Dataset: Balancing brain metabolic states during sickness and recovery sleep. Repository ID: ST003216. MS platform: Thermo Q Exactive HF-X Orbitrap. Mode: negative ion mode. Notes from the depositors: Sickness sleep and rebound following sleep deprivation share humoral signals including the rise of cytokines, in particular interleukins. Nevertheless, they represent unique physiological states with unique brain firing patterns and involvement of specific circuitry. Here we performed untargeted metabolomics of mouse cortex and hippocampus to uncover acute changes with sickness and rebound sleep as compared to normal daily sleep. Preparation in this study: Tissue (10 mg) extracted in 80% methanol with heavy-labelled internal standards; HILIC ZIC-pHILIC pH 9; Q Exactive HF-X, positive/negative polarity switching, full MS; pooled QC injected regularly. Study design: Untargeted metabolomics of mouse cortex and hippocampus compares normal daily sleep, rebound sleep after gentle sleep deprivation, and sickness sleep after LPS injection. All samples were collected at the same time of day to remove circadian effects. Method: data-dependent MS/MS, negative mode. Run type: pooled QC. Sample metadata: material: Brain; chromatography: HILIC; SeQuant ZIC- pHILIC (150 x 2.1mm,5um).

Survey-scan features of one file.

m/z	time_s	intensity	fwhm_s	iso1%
163.073	579	6.9e5	29	-
157.123	580	5.6e6	42	-
101.061	580	5.0e6	4	-
129.092	580	2.9e6	22	-
117.929	580	2.7e6	13	-
114.934	580	1.2e6	29	-
278.528	580	1.1e6	9	23
161.913	580	9.6e5	21	-
143.915	580	6.8e5	33	-
168.991	581	6.0e6	7	3
105.989	581	2.8e6	74	-
210.028	581	1.1e6	3	-
269.916	581	1.1e6	8	18
346.893	581	8.6e5	8	17
258.038	581	8.5e5	7	-
216.944	581	7.4e5	13	-
339.040	581	6.7e5	7	-
266.921	581	5.7e5	8	-
121.029	582	4.9e6	6	-
138.020	582	4.4e6	4	-
180.900	582	3.8e6	10	-
84.009	582	2.3e6	11	-
93.001	582	1.2e6	46	-
338.989	582	6.1e5	6	-
129.019	582	4.9e6	3	5
143.108	582	4.0e6	8	-
154.062	582	7.5e5	31	-
246.955	583	2.7e6	8	5
156.030	583	1.3e6	18	-
103.040	583	9.7e5	10	-
253.050	583	6.9e5	10	-
129.019	584	5.3e6	10	5
302.533	584	3.2e6	9	4
148.033	584	2.8e6	6	16
275.125	584	9.2e5	8	-
309.954	585	8.1e5	6	-
259.022	585	6.0e5	10	-
101.061	586	5.0e6	14	-
135.030	586	1.5e6	28	-
88.040	586	1.3e6	11	-
205.895	586	6.5e5	27	-
247.031	586	5.6e5	9	-
172.958	586	5.4e5	4	-
138.020	587	4.2e6	8	-
219.175	587	4.0e6	13	-
273.038	587	8.0e5	7	-
121.029	588	5.0e6	13	-
613.140	588	1.3e6	8	23
243.027	588	6.8e5	10	-
194.906	589	5.4e6	7	-
173.016	589	1.1e6	4	-
102.056	589	1.1e6	4	-
239.034	589	9.8e5	9	7
504.000	589	5.9e5	7	-
140.012	589	6.4e6	3	-
525.947	589	1.7e6	7	19
274.882	589	6.9e5	31	-
853.053	589	5.4e5	6	29
346.056	590	2.5e6	9	12
212.507	590	1.1e6	7	-
115.076	591	5.9e6	20	-
174.041	591	5.8e6	7	-
138.020	591	4.5e6	8	-
134.047	591	3.4e6	11	-
446.965	591	1.5e6	6	11
290.968	591	6.1e5	7	-
143.108	592	3.9e6	9	-
173.016	592	2.2e6	6	11
101.024	592	1.5e6	42	-
73.029	593	2.8e6	6	-
135.030	593	1.9e6	22	-
328.937	593	1.6e6	7	9
488.059	593	8.4e5	5	15
281.031	594	4.2e6	5	6
219.175	594	3.8e6	17	-
239.937	594	2.9e6	5	-
145.014	594	2.8e6	8	4
140.025	594	5.4e5	9	-
89.024	596	1.9e6	11	-
156.946	596	1.6e6	11	-
445.017	596	1.2e6	5	10
102.056	596	9.7e5	34	-
274.872	596	5.9e5	5	-
87.045	596	4.1e6	7	-
86.000	596	8.6e5	52	-
219.978	596	6.6e5	9	-
101.061	597	5.0e6	6	-
197.895	597	5.0e6	3	-
84.009	597	2.3e6	22	-
98.974	597	1.7e6	3	-
335.965	597	8.4e5	9	-
178.884	598	3.1e6	6	-
158.925	598	1.8e6	3	-
138.019	599	3.9e6	6	-
73.029	599	2.3e6	6	-
457.888	599	6.7e5	11	-
433.942	599	5.7e5	10	-
143.108	600	4.0e6	6	-
96.692	600	1.3e6	3	-
97.248	600	1.3e6	3	-
